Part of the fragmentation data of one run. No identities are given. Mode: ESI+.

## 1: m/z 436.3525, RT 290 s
434.158 (100)
136.111 (70)
122.095 (34)
358.230 (22)
330.200 (22)
404.053 (17)
154.050 (15)
238.030 (15)
324.189 (15)
129.070 (15)
211.039 (15)
108.072 (14)
157.110 (14)
333.800 (14)
93.081 (14)
137.117 (14)
416.116 (14)
157.060 (14)
360.144 (14)
366.024 (14)
433.259 (14)
358.985 (13)
387.139 (13)
131.961 (13)
168.939 (13)
433.168 (13)
132.044 (13)
239.100 (13)
303.053 (13)
271.092 (12)
419.101 (12)
104.048 (12)
208.049 (12)
416.161 (12)
98.995 (12)
158.983 (12)

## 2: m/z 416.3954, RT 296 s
150.126 (100)
151.129 (47)
139.029 (45)
414.035 (35)
272.200 (33)
133.063 (32)
120.077 (28)
400.168 (25)
192.037 (22)
343.105 (19)
399.180 (18)
104.996 (18)
108.081 (18)
105.067 (17)
154.079 (17)
414.151 (17)
104.060 (16)
195.060 (16)
151.032 (16)
194.027 (16)
281.132 (15)
329.987 (15)
413.264 (15)
414.233 (15)
190.019 (14)
274.900 (14)
222.074 (14)
121.087 (14)
148.111 (14)
91.054 (14)
145.098 (14)
175.145 (14)
194.047 (14)
231.092 (14)
232.128 (14)
382.090 (14)

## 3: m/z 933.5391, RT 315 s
478.029 (100)
476.032 (65)
480.026 (60)
479.033 (17)
477.034 (16)
482.025 (11)
481.027 (10)
442.050 (9)
440.053 (4)
444.049 (4)
443.054 (3)
478.104 (2)

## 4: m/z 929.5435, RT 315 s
478.029 (100)
476.033 (83)
480.025 (23)
477.035 (20)
479.031 (18)
440.052 (10)
442.052 (4)
481.030 (3)
482.021 (3)

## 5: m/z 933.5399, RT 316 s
478.029 (100)
476.032 (58)
480.026 (53)
479.032 (21)
477.035 (17)
481.030 (11)
482.023 (7)
442.050 (6)
440.057 (5)
444.048 (3)

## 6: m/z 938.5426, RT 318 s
480.026 (100)
478.028 (91)
482.024 (44)
479.032 (39)
481.029 (32)
476.033 (14)
483.026 (12)
477.034 (9)
442.052 (8)
484.025 (4)
444.048 (4)
440.059 (3)
443.052 (2)
445.053 (2)
441.059 (2)

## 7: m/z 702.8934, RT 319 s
438.043 (100)
439.045 (65)
475.020 (47)
440.039 (43)
437.051 (33)
421.051 (33)
474.019 (33)
476.026 (28)
456.038 (26)
419.055 (22)
460.560 (19)
701.040 (17)
420.054 (16)
422.047 (16)
458.030 (15)
442.540 (14)
270.034 (13)
402.070 (13)
448.044 (12)
374.062 (11)
199.116 (11)
227.068 (11)
269.039 (10)
401.069 (10)
457.550 (10)
457.041 (10)
497.534 (10)
479.011 (9)
159.078 (9)
264.130 (9)
329.004 (9)
408.030 (9)
452.423 (9)
473.015 (9)
701.197 (9)

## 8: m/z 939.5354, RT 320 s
480.026 (100)
478.029 (60)
482.025 (43)
481.029 (31)
479.033 (26)
483.025 (12)
484.022 (9)
476.031 (9)
477.033 (7)
444.049 (5)
442.053 (4)
445.051 (2)

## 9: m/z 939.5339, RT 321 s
480.027 (100)
478.029 (62)
482.023 (47)
479.032 (31)
481.028 (31)
483.025 (13)
476.029 (8)
444.046 (8)
484.023 (6)
477.036 (4)
442.052 (4)
445.054 (4)
485.021 (3)
441.064 (2)
446.047 (2)

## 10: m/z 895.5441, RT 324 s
478.029 (100)
476.031 (92)
440.053 (37)
480.025 (37)
442.051 (26)
479.032 (22)
477.035 (18)
444.049 (11)
481.028 (10)
441.058 (9)
443.051 (8)
482.020 (8)
438.035 (4)
440.101 (3)
478.119 (2)

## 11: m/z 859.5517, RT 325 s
442.052 (100)
440.054 (82)
444.049 (23)
441.057 (21)
443.055 (21)
445.050 (3)
446.046 (2)

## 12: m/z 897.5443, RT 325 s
478.028 (100)
480.026 (45)
476.030 (42)
440.053 (35)
442.050 (33)
479.030 (20)
482.025 (15)
443.055 (13)
444.047 (12)
477.034 (10)
441.057 (8)
481.030 (6)
438.031 (5)
445.052 (5)
446.040 (4)
440.113 (3)
483.151 (3)
522.063 (3)
330.116 (3)
313.203 (3)
483.023 (3)
412.006 (3)
398.146 (2)
481.151 (2)
245.898 (2)
459.113 (2)
477.859 (2)
481.083 (2)
429.073 (2)
473.905 (2)
135.964 (2)
386.043 (2)
442.102 (2)
464.033 (2)
394.044 (2)
482.673 (2)

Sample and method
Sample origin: Cyanobacteria
Instrument: maXis
Study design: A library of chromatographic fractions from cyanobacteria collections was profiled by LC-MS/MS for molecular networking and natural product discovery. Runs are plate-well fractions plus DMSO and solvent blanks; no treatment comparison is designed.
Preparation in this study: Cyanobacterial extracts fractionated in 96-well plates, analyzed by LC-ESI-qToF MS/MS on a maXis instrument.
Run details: method: LC-ESI-qToF MS/MS, maXis
Project: Cyanobacteria
